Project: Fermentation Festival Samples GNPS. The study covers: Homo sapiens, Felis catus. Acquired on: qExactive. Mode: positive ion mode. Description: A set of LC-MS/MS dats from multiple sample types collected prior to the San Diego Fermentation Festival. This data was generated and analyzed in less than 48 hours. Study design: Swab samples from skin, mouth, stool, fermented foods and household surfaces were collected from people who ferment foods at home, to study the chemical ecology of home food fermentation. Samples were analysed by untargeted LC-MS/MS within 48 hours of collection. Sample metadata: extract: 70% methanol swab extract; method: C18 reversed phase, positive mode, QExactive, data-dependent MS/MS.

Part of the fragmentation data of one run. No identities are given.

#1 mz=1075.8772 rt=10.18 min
Large: 213.0059	229.0011	247.0114	601.4858	769.6756. Medium: 171.0143	197.0111	214.9854	232.9956	254.9996	281.1050	283.0837	297.0999	325.0778.

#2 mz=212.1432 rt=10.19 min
Large: 120.0809	212.1431. Medium: 181.1013. Small: 182.1878	204.9094.

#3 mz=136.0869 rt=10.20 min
Large: 109.0762	136.0867. Medium: 119.0606. Small: 109.0108	121.0639	121.1013.

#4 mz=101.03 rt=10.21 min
Large: 101.0349	101.0713	101.1077. Medium: 101.0792. Small: 100.9299.

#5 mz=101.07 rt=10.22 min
Large: 101.0349	101.0713	101.1077. Small: 101.1157.

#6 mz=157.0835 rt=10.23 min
Large: 115.9643	157.0836. Medium: 133.9745. Small: 111.0749	139.1106.

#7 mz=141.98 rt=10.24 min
Large: 100.0509	118.9675. Medium: 100.0873	100.9572	113.9641	125.1075. Small: 101.0713	111.0917	131.9743.

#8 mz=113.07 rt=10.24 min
Large: 113.0712	113.0905	113.1074. Medium: 113.0838.

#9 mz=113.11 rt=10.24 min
Large: 113.0712	113.0904	113.1074. Medium: 113.0596	113.0838.

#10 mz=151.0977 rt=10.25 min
Large: 110.0715	111.0793	151.0975. Medium: 107.0858	109.0761	124.0870	134.0711.

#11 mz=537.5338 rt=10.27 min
Large: 282.2786. Medium: 281.2947	299.3050.

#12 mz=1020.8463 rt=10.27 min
Large: 213.0059	214.9859	229.0010	247.0119	281.1048	325.0756	601.4871	769.6725. Medium: 197.0112	232.9962	240.9839	254.9618	267.0890	297.1000.

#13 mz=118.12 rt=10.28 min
Large: 100.1123	118.1227.

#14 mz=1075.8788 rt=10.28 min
Large: 213.0067	214.9853	229.0011	247.0105	601.4865	769.6724. Medium: 171.0138	197.0111	232.9961	254.9635	267.0893	281.1052	325.0771	435.2789.

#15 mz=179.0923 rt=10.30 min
Large: 137.0820. Medium: 138.1022	179.0925. Small: 120.0558	162.1018.

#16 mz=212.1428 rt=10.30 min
Large: 120.0808	181.1008	212.1429. Medium: 197.1328. Small: 113.0460	130.1643	157.7989	170.1895.

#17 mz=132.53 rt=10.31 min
Large: 113.9635	117.9597	118.9678. Medium: 101.0118	105.0701	109.9489	112.0358	115.9645. Small: 116.9726.

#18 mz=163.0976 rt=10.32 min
Large: 122.0714	124.0870	148.0867. Medium: 107.0606	111.0919	119.0854	123.0666	123.0920	125.0947	136.0868	137.0960	138.1025. Small: 137.0596.

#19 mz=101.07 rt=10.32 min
Large: 101.0348	101.0713	101.1075.

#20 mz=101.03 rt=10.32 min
Large: 101.0349	101.0714	101.1077. Medium: 101.0792.

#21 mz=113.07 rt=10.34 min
Large: 113.0713. Small: 107.8903	111.0921.

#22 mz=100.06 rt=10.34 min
Large: 100.0760. Medium: 100.0509	100.1125. Small: 100.0405.

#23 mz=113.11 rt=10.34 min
Large: 113.1074. Small: 111.0912.

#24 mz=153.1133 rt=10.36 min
Large: 112.0872	136.0869	153.1133. Medium: 110.0715	111.0799	111.0918. Small: 112.0359.

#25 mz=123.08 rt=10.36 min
Large: 123.0793	123.0917. Medium: 123.0661. Small: 123.1166.

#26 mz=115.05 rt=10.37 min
Large: 115.0504	115.0869	115.0949	115.1231. Medium: 115.0755.

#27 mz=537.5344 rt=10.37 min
Large: 282.2786. Medium: 281.2946	299.3052.

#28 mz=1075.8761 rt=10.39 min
Large: 213.0062	214.9853	229.0012	601.4857	769.6682. Medium: 171.0134	197.0115	232.9963	240.9837	247.0117	254.9618	267.0894	281.1040	325.0768.

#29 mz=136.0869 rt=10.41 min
Large: 109.0762	136.0867. Medium: 119.0607. Small: 107.0606	109.0110	121.1011.

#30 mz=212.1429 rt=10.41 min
Large: 120.0810	212.1429. Medium: 181.1009. Small: 143.0988	197.1326.

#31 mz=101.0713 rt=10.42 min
Large: 101.0349	101.0713	101.1077.

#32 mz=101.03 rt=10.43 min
Large: 101.0349	101.0713. Medium: 101.1077.

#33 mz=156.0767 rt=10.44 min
Large: 110.0715	139.0738. Medium: 114.0663	156.0806.

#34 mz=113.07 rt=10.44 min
Large: 113.0713	113.0904	113.1075. Medium: 113.0599	113.0838.

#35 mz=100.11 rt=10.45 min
Large: 100.0760. Medium: 100.0509	100.1124. Small: 100.0403.

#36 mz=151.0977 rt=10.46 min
Large: 110.0715	111.0793	151.0976. Medium: 107.0857	109.0762	124.0870	134.0710.

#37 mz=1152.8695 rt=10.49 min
Large: 105.0733	133.1042	147.1198. Medium: 117.0727	129.1102	131.0890	143.1235	146.9944	161.1355	485.1303	506.2675	633.1638	723.4018	783.1274.

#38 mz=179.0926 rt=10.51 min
Large: 137.0821. Medium: 138.1026	179.0926. Small: 120.0555	162.1026.

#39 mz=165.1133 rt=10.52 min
Large: 124.0870	148.0868	165.1136. Medium: 107.0605	109.0763	111.0919	119.0858	122.0715	123.0669	123.0919	125.0948	137.0599	137.0961	138.1027.

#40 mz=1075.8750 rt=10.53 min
Large: 171.0135	213.0062	214.9855	229.0011	247.0118	601.4869	769.6728. Medium: 197.0113	232.9960	267.0891	281.1053	283.0844	325.0760	435.2755.

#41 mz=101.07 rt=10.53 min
Large: 101.0349	101.0713	101.1077. Medium: 101.0793. Small: 101.1154.

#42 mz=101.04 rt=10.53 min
Large: 101.0349	101.0713	101.1077. Medium: 101.0792.

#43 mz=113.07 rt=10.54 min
Large: 113.0713	113.0904	113.1075. Medium: 113.0597	113.0836.

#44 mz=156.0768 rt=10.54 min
Large: 110.0716	139.0738. Medium: 114.0665	156.0794.

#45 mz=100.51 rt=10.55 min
Large: 100.0760. Medium: 100.0400	100.0509	100.1125.

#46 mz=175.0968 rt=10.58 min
Large: 134.0710	135.0789	175.0975. Medium: 107.0612	148.0866	158.0710. Small: 101.0500.

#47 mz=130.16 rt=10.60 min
Large: 113.9637	130.1590. Medium: 112.9669. Small: 113.0992.

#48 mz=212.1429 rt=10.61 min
Large: 181.1009	212.1428. Medium: 120.0807. Small: 119.0605	170.1907	197.1330.

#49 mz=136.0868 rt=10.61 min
Large: 109.0762	136.0867. Medium: 119.0606. Small: 109.0110	121.1012.

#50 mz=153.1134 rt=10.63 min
Large: 112.0871	136.0868	153.1133. Medium: 110.0715	111.0919	112.0358.

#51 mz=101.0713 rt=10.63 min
Large: 101.0349	101.0713. Medium: 101.0792	101.1076.

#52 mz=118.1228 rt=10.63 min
Large: 100.1124	118.1227.

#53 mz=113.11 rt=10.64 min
Large: 113.0713	113.0905	113.1075. Medium: 113.0599	113.0839.

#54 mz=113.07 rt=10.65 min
Large: 113.0713	113.0905	113.1075. Medium: 113.0597	113.0838.

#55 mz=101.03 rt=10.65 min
Large: 101.0349	101.0713. Medium: 101.0792	101.1077.

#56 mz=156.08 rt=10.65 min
Large: 110.0715	139.0739. Medium: 114.0667	156.0798.

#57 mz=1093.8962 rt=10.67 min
Large: 229.0011	281.1052	601.4866	603.4852	769.6790. Medium: 171.0132	197.0115	213.0058	214.9859	247.0117	267.0885	433.2972	602.4763	771.6724.

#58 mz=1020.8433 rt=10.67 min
Large: 213.0061	214.9850	229.0013	247.0110	281.1057	601.4863	769.6739. Medium: 197.0119	254.9972	267.0894	268.9799	274.9886	297.0992	325.0771.

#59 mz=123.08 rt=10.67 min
Large: 123.0793. Small: 109.5104.

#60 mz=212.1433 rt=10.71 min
Large: 120.0807	181.1010	212.1426. Small: 119.0604	170.1901.
